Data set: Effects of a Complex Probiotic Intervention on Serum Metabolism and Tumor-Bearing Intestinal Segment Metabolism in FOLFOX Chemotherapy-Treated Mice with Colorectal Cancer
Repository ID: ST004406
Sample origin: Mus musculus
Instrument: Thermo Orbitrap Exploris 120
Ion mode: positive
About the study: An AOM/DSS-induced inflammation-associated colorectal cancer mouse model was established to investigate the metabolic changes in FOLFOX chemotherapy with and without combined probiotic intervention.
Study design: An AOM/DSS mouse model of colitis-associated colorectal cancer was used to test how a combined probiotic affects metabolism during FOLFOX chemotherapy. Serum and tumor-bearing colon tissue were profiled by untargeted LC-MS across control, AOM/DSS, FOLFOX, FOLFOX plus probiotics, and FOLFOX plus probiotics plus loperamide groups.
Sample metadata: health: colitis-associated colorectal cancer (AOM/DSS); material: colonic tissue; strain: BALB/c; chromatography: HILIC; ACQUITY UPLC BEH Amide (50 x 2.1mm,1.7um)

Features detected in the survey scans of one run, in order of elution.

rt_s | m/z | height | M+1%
183 | 390.858 | 5.7e5 | -
183 | 934.652 | 5.6e5 | -
183 | 610.719 | 5.1e5 | -
183 | 687.725 | 5.1e5 | -
183 | 572.783 | 4.8e5 | -
183 | 572.760 | 4.7e5 | -
183 | 735.715 | 4.6e5 | -
183 | 74.085 | 4.6e5 | -
183 | 722.727 | 4.4e5 | -
183 | 756.679 | 3.4e5 | -
183 | 902.650 | 3.1e5 | -
183 | 1034.612 | 3.0e5 | -
183 | 534.825 | 2.9e5 | -
183 | 428.796 | 2.8e6 | -
183 | 472.785 | 2.8e6 | -
183 | 630.782 | 2.5e6 | 13
183 | 668.738 | 1.7e6 | 33
183 | 532.805 | 1.7e6 | -
183 | 334.873 | 1.5e6 | -
183 | 474.784 | 1.2e6 | -
183 | 608.718 | 1.0e6 | -
183 | 806.655 | 9.6e5 | -
183 | 378.842 | 6.8e5 | -
183 | 280.865 | 6.2e5 | -
183 | 837.667 | 5.1e5 | -
183 | 634.766 | 5.0e5 | -
183 | 868.669 | 4.6e5 | -
183 | 612.815 | 4.3e5 | -
183 | 788.677 | 4.0e5 | -
183 | 282.862 | 3.3e5 | -
183 | 380.839 | 3.2e5 | -
183 | 968.623 | 2.7e5 | -
184 | 180.871 | 2.2e6 | -
184 | 86.909 | 2.1e6 | -
184 | 332.817 | 1.9e6 | -
184 | 274.852 | 1.8e6 | -
184 | 338.076 | 1.6e6 | -
184 | 632.761 | 1.4e6 | -
184 | 374.809 | 1.2e6 | -
184 | 570.760 | 1.0e6 | -
184 | 670.719 | 9.8e5 | -
184 | 156.042 | 9.6e5 | -
184 | 182.888 | 8.3e5 | -
184 | 534.784 | 6.7e5 | -
184 | 510.741 | 6.2e5 | -
184 | 572.738 | 5.7e5 | -
184 | 276.850 | 4.8e5 | -
184 | 376.807 | 4.2e5 | -
184 | 512.740 | 3.6e5 | -
184 | 184.885 | 3.5e5 | -
184 | 224.821 | 3.0e5 | -
184 | 98.926 | 2.7e5 | -
184 | 334.814 | 2.7e5 | -
185 | 412.764 | 2.6e6 | -
185 | 414.762 | 1.2e6 | -
185 | 474.764 | 1.2e6 | -
185 | 227.079 | 7.4e5 | -
185 | 634.740 | 6.8e5 | -
185 | 222.823 | 6.5e5 | -
185 | 672.697 | 5.8e5 | -
185 | 636.719 | 5.2e5 | -
185 | 476.763 | 4.6e5 | -
185 | 574.718 | 4.1e5 | -
185 | 536.763 | 4.0e5 | -
185 | 246.156 | 3.9e5 | -
185 | 232.841 | 3.1e6 | -
185 | 376.788 | 1.2e6 | -
185 | 234.840 | 8.9e5 | -
185 | 416.742 | 6.6e5 | -
185 | 674.675 | 5.2e5 | 18
185 | 318.783 | 4.7e5 | -
185 | 120.095 | 4.7e5 | -
185 | 138.919 | 4.0e5 | -
185 | 512.719 | 2.9e5 | -
186 | 370.754 | 2.5e6 | 3
186 | 414.743 | 1.5e6 | -
186 | 638.699 | 1.4e6 | 19
186 | 476.744 | 1.4e6 | -
186 | 276.831 | 9.8e5 | -
186 | 576.699 | 8.8e5 | -
186 | 514.699 | 7.0e5 | -
186 | 478.742 | 6.6e5 | -
186 | 452.699 | 5.3e5 | -
186 | 776.612 | 4.6e5 | 36
186 | 378.786 | 4.6e5 | -
186 | 338.832 | 3.5e5 | -
186 | 516.698 | 3.4e5 | -
186 | 738.655 | 3.4e5 | 23
186 | 614.653 | 2.7e5 | -
186 | 454.697 | 2.6e5 | -
187 | 286.105 | 2.7e6 | -
187 | 76.075 | 2.6e6 | -
187 | 162.112 | 1.2e6 | -
187 | 260.171 | 7.4e5 | 9
187 | 676.653 | 7.2e5 | 28
187 | 129.113 | 6.3e5 | -
187 | 174.123 | 5.3e5 | -
187 | 117.102 | 4.8e5 | -
187 | 578.698 | 4.6e5 | 24
187 | 415.738 | 3.8e5 | -
187 | 538.743 | 3.7e5 | -
187 | 876.569 | 3.1e5 | -
187 | 278.829 | 3.1e5 | -
187 | 164.109 | 3.0e5 | -
187 | 188.128 | 2.9e5 | -
187 | 838.611 | 2.9e5 | -
187 | 120.048 | 2.6e5 | -
187 | 83.060 | 1.1e6 | -
187 | 306.048 | 7.1e5 | -
187 | 308.196 | 5.7e5 | -
187 | 381.960 | 4.6e5 | -
187 | 127.050 | 3.5e5 | -
187 | 840.611 | 2.8e5 | -
189 | 114.031 | 3.1e6 | -
189 | 122.082 | 9.7e5 | -
189 | 218.138 | 8.0e5 | -
189 | 158.188 | 3.3e5 | -
189 | 167.244 | 2.3e6 | -
189 | 83.120 | 1.2e6 | -
189 | 85.135 | 1.1e6 | -
189 | 85.135 | 9.9e5 | -
189 | 170.254 | 4.9e5 | -
189 | 333.793 | 4.0e5 | -
189 | 161.198 | 3.6e5 | -
189 | 85.139 | 3.4e5 | -
189 | 186.216 | 2.8e5 | -
189 | 477.739 | 2.6e5 | -
190 | 130.086 | 6.0e5 | -
190 | 85.136 | 5.5e5 | -
190 | 146.027 | 5.2e5 | -
190 | 237.159 | 2.9e5 | -
190 | 85.111 | 2.8e5 | -
190 | 277.826 | 2.6e5 | -
191 | 146.081 | 1.2e6 | -
191 | 298.813 | 7.2e5 | -
191 | 177.087 | 4.9e5 | -
191 | 259.176 | 3.8e5 | -
191 | 217.118 | 2.8e6 | 10
191 | 131.118 | 1.8e6 | 8
191 | 196.097 | 9.6e5 | -
191 | 170.117 | 6.3e5 | -
191 | 186.112 | 3.3e5 | -
192 | 120.107 | 1.1e6 | -
192 | 120.097 | 9.7e5 | -
192 | 202.118 | 4.7e5 | -
192 | 302.218 | 4.0e5 | -
192 | 285.119 | 3.7e5 | -
192 | 354.780 | 2.7e5 | -
193 | 90.055 | 3.1e6 | -
193 | 148.097 | 3.0e6 | 7
193 | 283.062 | 2.8e6 | 7
193 | 212.091 | 2.2e6 | -
193 | 173.103 | 2.1e6 | -
193 | 184.090 | 2.1e6 | 9
193 | 70.065 | 1.3e6 | -
193 | 201.117 | 1.1e6 | -
193 | 75.055 | 9.0e5 | -
193 | 205.118 | 8.0e5 | -
193 | 199.119 | 6.8e5 | -
193 | 228.080 | 6.8e5 | -
193 | 195.881 | 4.1e5 | -
193 | 297.144 | 3.9e5 | -
193 | 144.102 | 3.9e5 | -
193 | 216.868 | 3.4e5 | -
193 | 146.092 | 2.7e5 | -
193 | 216.098 | 2.7e5 | -
193 | 378.080 | 2.7e5 | -
193 | 104.070 | 2.5e6 | -
193 | 118.086 | 2.4e6 | 6
193 | 188.103 | 2.0e6 | -
193 | 165.051 | 1.7e6 | -
193 | 175.108 | 1.2e6 | -
193 | 112.087 | 1.1e6 | -
193 | 140.002 | 9.9e5 | -
193 | 184.060 | 9.7e5 | -
193 | 516.314 | 5.0e5 | -
193 | 195.112 | 5.0e5 | -
193 | 329.182 | 4.7e5 | -
193 | 154.050 | 3.6e5 | -
193 | 283.009 | 3.5e5 | -
193 | 157.097 | 3.5e5 | -
193 | 100.075 | 2.9e5 | -
193 | 99.091 | 2.8e5 | -
193 | 294.181 | 2.7e5 | -
194 | 230.186 | 3.4e6 | 14
194 | 160.108 | 2.8e6 | 6
194 | 245.160 | 2.4e6 | 10
194 | 241.154 | 1.8e6 | 12
194 | 109.076 | 1.6e6 | -
194 | 387.125 | 1.1e6 | -
194 | 97.076 | 8.2e5 | -
194 | 216.123 | 7.1e5 | -
194 | 168.065 | 4.7e5 | -
194 | 255.109 | 4.3e5 | -
194 | 127.123 | 4.1e5 | -
194 | 208.133 | 3.7e5 | -
194 | 228.097 | 2.8e5 | -
195 | 188.175 | 2.3e6 | 11
195 | 181.028 | 8.2e5 | -
195 | 171.149 | 6.9e5 | -
195 | 157.061 | 6.8e5 | -
195 | 189.123 | 4.5e5 | -
195 | 164.091 | 4.4e5 | -
195 | 146.980 | 4.1e5 | -
195 | 274.274 | 4.0e5 | -
195 | 256.081 | 3.6e5 | -
195 | 124.024 | 3.5e5 | -
195 | 74.071 | 3.3e5 | -
195 | 152.070 | 3.2e5 | -
195 | 167.048 | 2.8e5 | -
195 | 146.165 | 3.3e6 | 7
195 | 147.076 | 2.8e6 | 5
195 | 160.901 | 2.6e6 | -
195 | 83.060 | 2.2e6 | 4
195 | 74.096 | 1.1e6 | -
195 | 215.139 | 1.0e6 | -
195 | 145.108 | 9.8e5 | -
195 | 320.163 | 6.4e5 | -
195 | 129.066 | 6.3e5 | -
195 | 156.149 | 5.3e5 | -
195 | 88.076 | 4.3e5 | -
195 | 88.112 | 4.2e5 | -
195 | 162.899 | 4.0e5 | -
195 | 225.207 | 3.9e5 | -
195 | 84.081 | 3.8e5 | -
195 | 159.076 | 3.5e5 | -
196 | 103.050 | 3.3e6 | -
196 | 114.066 | 1.5e6 | -
196 | 258.145 | 1.4e6 | -
196 | 260.124 | 1.0e6 | -
196 | 89.107 | 9.6e5 | -
196 | 72.081 | 9.2e5 | -
196 | 317.135 | 8.6e5 | -
196 | 120.096 | 8.2e5 | -
196 | 269.124 | 7.0e5 | -
196 | 314.171 | 5.3e5 | 33
196 | 229.154 | 4.6e5 | -
196 | 292.175 | 4.4e5 | -
196 | 310.176 | 4.3e5 | -
196 | 127.097 | 3.8e5 | -
196 | 136.062 | 3.2e5 | -
196 | 282.108 | 3.1e5 | -
196 | 120.092 | 3.0e5 | -
197 | 175.119 | 3.0e6 | -
197 | 288.203 | 2.9e6 | 13
197 | 276.166 | 2.3e6 | 9
197 | 128.070 | 1.9e6 | -
197 | 182.092 | 1.6e6 | -
197 | 317.193 | 1.2e6 | 11
197 | 213.123 | 1.1e6 | -
197 | 228.086 | 1.0e6 | -
197 | 78.956 | 8.9e5 | -
197 | 112.023 | 8.5e5 | -
197 | 178.107 | 7.1e5 | -
197 | 459.157 | 6.5e5 | -
197 | 290.150 | 6.3e5 | -
197 | 255.145 | 5.8e5 | -
197 | 357.224 | 5.1e5 | -
197 | 86.060 | 5.0e5 | -
197 | 86.096 | 4.5e5 | -
197 | 167.081 | 4.5e5 | -
197 | 231.145 | 4.4e5 | -
197 | 177.087 | 3.9e5 | -
197 | 312.192 | 3.4e5 | -
197 | 182.081 | 3.3e5 | -
197 | 331.209 | 3.3e5 | -
197 | 156.077 | 3.2e5 | -
197 | 326.207 | 3.1e5 | -
197 | 269.160 | 3.0e5 | -
197 | 227.139 | 2.9e5 | -
197 | 228.159 | 2.9e5 | -
197 | 164.082 | 2.7e5 | -
198 | 230.113 | 2.2e6 | -
198 | 322.187 | 2.1e6 | -
198 | 232.165 | 2.1e6 | -
198 | 144.927 | 1.9e6 | -
198 | 91.058 | 1.6e6 | -
198 | 203.139 | 1.3e6 | -
198 | 218.113 | 1.1e6 | -
198 | 153.991 | 1.1e6 | -
198 | 246.109 | 1.0e6 | -
198 | 188.128 | 8.1e5 | -
198 | 200.103 | 6.2e5 | -
198 | 190.144 | 4.5e5 | -
198 | 157.083 | 2.8e5 | -
198 | 345.947 | 3.1e6 | -
198 | 279.975 | 3.0e6 | -
198 | 174.011 | 1.2e6 | -
198 | 385.940 | 1.2e6 | -
198 | 451.911 | 9.4e5 | -
198 | 209.128 | 4.3e5 | -
198 | 155.081 | 3.7e5 | -
198 | 387.235 | 3.6e5 | -
198 | 266.923 | 3.6e5 | -
198 | 144.048 | 3.4e5 | -
198 | 120.966 | 3.2e5 | -
199 | 256.014 | 2.6e6 | -
199 | 380.027 | 2.5e6 | -
199 | 361.978 | 1.9e6 | -
199 | 202.969 | 1.1e6 | -
199 | 443.981 | 8.8e5 | -
199 | 254.147 | 7.3e5 | -
199 | 308.933 | 6.8e5 | -
199 | 294.938 | 6.1e5 | -
199 | 242.962 | 5.4e5 | -
200 | 516.987 | 3.2e6 | 12
200 | 540.948 | 3.2e6 | 11
200 | 622.951 | 3.1e6 | 16
200 | 287.070 | 2.8e6 | -
200 | 438.916 | 2.8e6 | -
200 | 784.978 | 2.8e6 | -
200 | 284.972 | 2.7e6 | -
200 | 726.936 | 2.4e6 | -
200 | 578.961 | 2.4e6 | -
200 | 458.945 | 2.1e6 | -
200 | 704.953 | 2.1e6 | 16
200 | 390.994 | 1.9e6 | -
200 | 462.030 | 1.9e6 | -
200 | 472.997 | 1.9e6 | -
200 | 808.939 | 1.9e6 | -
200 | 518.966 | 1.8e6 | 18
200 | 761.016 | 1.7e6 | -
200 | 520.919 | 1.7e6 | -
200 | 376.942 | 1.7e6 | -
200 | 254.982 | 1.5e6 | -
200 | 586.891 | 1.5e6 | -
200 | 728.915 | 1.3e6 | -
200 | 542.927 | 1.3e6 | -
200 | 624.929 | 1.3e6 | 17
200 | 144.984 | 1.2e6 | -
200 | 544.033 | 1.2e6 | -
200 | 786.956 | 1.2e6 | -
200 | 602.922 | 1.2e6 | -
200 | 567.993 | 1.2e6 | -
200 | 646.911 | 1.1e6 | -
200 | 146.019 | 1.1e6 | -
200 | 668.894 | 1.1e6 | -
200 | 706.932 | 1.0e6 | -
200 | 564.909 | 9.9e5 | -
200 | 366.975 | 9.8e5 | -
200 | 460.924 | 9.5e5 | -
200 | 270.978 | 8.9e5 | -
200 | 448.978 | 8.7e5 | -
200 | 660.965 | 8.6e5 | -
200 | 482.906 | 8.3e5 | -
200 | 730.893 | 7.9e5 | -
200 | 750.896 | 7.9e5 | -
200 | 810.916 | 7.8e5 | -
200 | 626.910 | 7.5e5 | -
200 | 520.945 | 7.1e5 | -
200 | 832.899 | 6.9e5 | -
200 | 890.941 | 6.9e5 | -
200 | 591.954 | 6.1e5 | -
200 | 390.937 | 5.9e5 | -
200 | 172.979 | 5.6e5 | -
200 | 544.880 | 5.4e5 | -
200 | 708.913 | 5.1e5 | -
200 | 533.910 | 5.0e5 | -
200 | 317.924 | 5.0e5 | -
200 | 228.021 | 4.8e5 | -
200 | 872.919 | 4.8e5 | -
200 | 670.874 | 4.1e5 | -
200 | 90.976 | 3.8e5 | -
200 | 790.916 | 3.5e5 | -
200 | 792.893 | 3.3e5 | -
200 | 692.862 | 3.2e5 | -
200 | 336.986 | 3.2e5 | -
200 | 135.003 | 2.8e5 | -
200 | 610.017 | 3.4e6 | -
200 | 404.001 | 3.0e6 | -
200 | 586.055 | 3.0e6 | -
200 | 155.056 | 2.4e6 | -
200 | 551.975 | 2.2e6 | -
200 | 692.020 | 2.0e6 | -
200 | 177.038 | 1.6e6 | -
200 | 469.972 | 1.6e6 | -
200 | 435.056 | 1.4e6 | -
200 | 529.993 | 1.4e6 | -
200 | 633.978 | 1.2e6 | -
200 | 192.014 | 1.2e6 | -
200 | 369.085 | 1.1e6 | -
200 | 447.990 | 9.0e5 | -
200 | 611.995 | 8.3e5 | -
200 | 693.997 | 8.0e5 | -
200 | 217.067 | 7.2e5 | -
200 | 613.976 | 5.7e5 | -
200 | 137.045 | 5.4e5 | -
200 | 492.042 | 5.4e5 | -
200 | 172.030 | 4.1e5 | -
200 | 418.989 | 3.9e5 | -
200 | 657.941 | 3.4e5 | -
200 | 684.926 | 3.3e5 | -
200 | 593.972 | 3.2e5 | -
200 | 393.034 | 3.0e5 | -
201 | 569.249 | 2.8e6 | -
201 | 328.035 | 2.4e6 | -
201 | 387.969 | 2.3e6 | -
201 | 246.032 | 1.4e6 | -
201 | 104.996 | 1.4e6 | -
201 | 449.969 | 1.0e6 | -
